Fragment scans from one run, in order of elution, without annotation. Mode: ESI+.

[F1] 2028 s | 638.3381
# > 20 %
526.1818,582.2468
# ≤ 20 %
147.9985,185.0634,393.0881,394.0934,412.3943,525.1774,540.5465,565.2410,581.2476,621.2993

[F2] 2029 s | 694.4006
# > 20 %
551.4855,621.4086
# ≤ 20 %
184.1024,509.4268,613.6887,622.5632,631.5465,633.6872,636.5045,649.1627,675.6795,676.6078,677.5949,685.9150

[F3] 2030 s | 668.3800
# > 20 %
511.1919,623.3174
# ≤ 20 %
271.2066,272.2089,279.1153,336.1802,337.1841,435.1600,454.1281,455.1314,510.1898,566.2521,567.2542,622.3132

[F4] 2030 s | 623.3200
# > 20 %
147.1172,244.9980,433.1548,434.1586,435.1609,623.3179
# ≤ 20 %
148.1205,223.0522,239.0473,246.0013,321.0295,322.0330,377.0923,378.0957

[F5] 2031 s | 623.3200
# > 20 %
433.2410,434.2036
# ≤ 20 %
295.1484,321.0732,351.2301,352.2289,377.1456,378.1365,435.1870,454.1832,509.2712,510.2615,566.3588,567.3125

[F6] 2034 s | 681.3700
# > 20 %
621.3183,622.3638,663.4974
# ≤ 20 %
189.1250,395.9971,441.3539,551.0896,592.3729,617.6820,619.3279,635.5829,639.3116,662.5535,664.6970

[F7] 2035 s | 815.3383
# > 20 %
116.9682,195.0360
# ≤ 20 %
134.9785,184.0733

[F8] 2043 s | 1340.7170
# > 20 %
719.3844,720.4023
# ≤ 20 %
367.0754,631.2250,717.9520,721.5811,863.6221,1030.3981,1092.6483,1198.6229,1216.8804,1280.3962,1284.4669,1323.0570

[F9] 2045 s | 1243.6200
# > 20 %
621.3509,622.4373,623.4314
# ≤ 20 %
433.3737,566.2693,589.5901,768.1788,855.9574,869.3068,881.4376,1156.4069,1187.6255,1197.5457,1211.9647

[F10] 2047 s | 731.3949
# > 20 %
481.3091,590.5903,633.5813,713.5845,714.3097
# ≤ 20 %
338.2928,469.3685,546.5536,601.4740,615.8739,668.5236,671.5638,675.4098,699.9395

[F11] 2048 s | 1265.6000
# > 20 %
643.3499,644.3608,645.3562
# ≤ 20 %
646.2632,769.5211

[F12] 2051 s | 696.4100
# > 20 %
621.3616
# ≤ 20 %
394.4015,511.4489,598.6038,615.6342,622.4177,623.3948,633.2184,636.4286,639.4284,640.4583,651.3299,678.4183,679.3884

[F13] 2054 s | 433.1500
# > 20 %
433.1544
# ≤ 20 %
98.9844,147.1171,159.0807,161.1325,163.0156,189.1639,215.1433,223.0521,226.9873,244.9979,279.1150,321.0293,377.0919

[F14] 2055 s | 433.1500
# > 20 %
321.0227,377.0915
# ≤ 20 %
159.0495,187.0726,193.1310,215.1179,223.0304,227.0456,244.9976,271.2816,279.1382,322.9320,335.1908,377.7410

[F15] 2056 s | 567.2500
# > 20 %
215.1431,216.1461,223.0521,224.0548,272.2095,273.2125,279.1143,280.1176,281.1207,454.1244,455.1288,510.1888,511.1914,567.2537

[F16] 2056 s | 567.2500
# > 20 %
510.2455,511.1939
# ≤ 20 %
271.1505,272.2731,273.1526,280.1300,335.1109,336.1409,337.1397,454.1968,455.1761,511.9976,522.1012,525.1368

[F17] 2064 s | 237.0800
# > 20 %
116.9682,195.0361
# ≤ 20 %
134.9788,152.9894,237.0832

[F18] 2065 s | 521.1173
# > 20 %
222.9950,281.0139,297.0439,298.9604,503.1127
# ≤ 20 %
206.9600,281.9324,433.0295,434.1305,475.2235,476.2303,489.1361,504.3378,505.1154

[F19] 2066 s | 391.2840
# > 20 %
113.0682,148.9549,166.9418,279.1101
# ≤ 20 %
233.0737,261.0746,279.9424,289.1913,328.1546,333.2157,335.1663,373.2753

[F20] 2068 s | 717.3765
# > 20 %
619.5988,657.0101,659.4978,699.1550,699.7966,700.5992
# ≤ 20 %
329.9225,341.1052,639.4889,643.5361,654.3883,672.4403,673.4330,682.6298

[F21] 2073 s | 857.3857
# > 20 %
503.3834,521.2550,672.6405,770.5676,801.6072,812.6354,839.6382
# ≤ 20 %
669.6350,745.5173,769.6531,821.6324,822.4803,838.5737,849.1287

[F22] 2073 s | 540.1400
# > 20 %
477.3917,495.5483,507.1280,522.5540,523.2216
# ≤ 20 %
284.0710,285.1181,435.3461,459.3305,480.4728,482.4175,494.6866,498.2794,521.5844

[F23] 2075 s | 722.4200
# > 20 %
496.4468,622.3468,623.4530,704.5095,705.6442
# ≤ 20 %
184.0848,478.3857,579.6176,581.5930,607.6626,641.6387,659.2988,677.5309,679.1541

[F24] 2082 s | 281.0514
# > 20 %
221.2021,245.1591,263.2061
# ≤ 20 %
104.9827,111.0918,123.0710,169.1883,189.2061,205.0541,207.1653,225.2019,235.1755,239.1908,264.1590

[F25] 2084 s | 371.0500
# > 20 %
194.9887,259.1466,328.9872,353.2092,355.0486
# ≤ 20 %
111.0732,128.9925,146.9891,241.0276,268.2582,294.9975,311.0216,314.2018,325.3086

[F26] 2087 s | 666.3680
# > 20 %
509.1854,621.3110
# ≤ 20 %
159.0807,215.1434,223.0520,243.1747,271.2062,279.1150,335.1776,433.1547,453.1237,565.2485

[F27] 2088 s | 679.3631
# > 20 %
184.0817,619.4120,621.4706,644.2983,660.5347,661.4749,662.5433
# ≤ 20 %
255.0677,323.1036,507.1740,581.8610,615.7360,618.7408,634.6483

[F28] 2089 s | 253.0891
# > 20 %
59.0754,195.0065,211.0037,217.1558,235.1228
# ≤ 20 %
109.1504,123.0316,177.0623,179.1320,193.0104,197.1484,207.2121,212.1009,236.1528

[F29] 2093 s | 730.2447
# > 20 %
355.0867,371.1226,429.1122,445.0955,667.2003
# ≤ 20 %
206.9753,223.0222,281.0519,297.0771,315.0331,341.0229,429.8871,519.1991,651.0089

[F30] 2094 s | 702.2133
# > 20 %
223.0490,355.1302,371.1353,429.1232,445.1821,667.0834
# ≤ 20 %
281.0559,297.0406,314.8331,462.8821,519.1049,651.0998,684.4941,685.5647

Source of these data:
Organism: Mus musculus
Instrument: LTQ Orbitrap Velos
This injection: material: lung; method: lipidomics LC-MS/MS positive mode, LTQ Orbitrap Velos; time: 4 days
Project: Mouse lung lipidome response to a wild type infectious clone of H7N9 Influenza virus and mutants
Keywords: omics, lipidomics, H7N9
Repository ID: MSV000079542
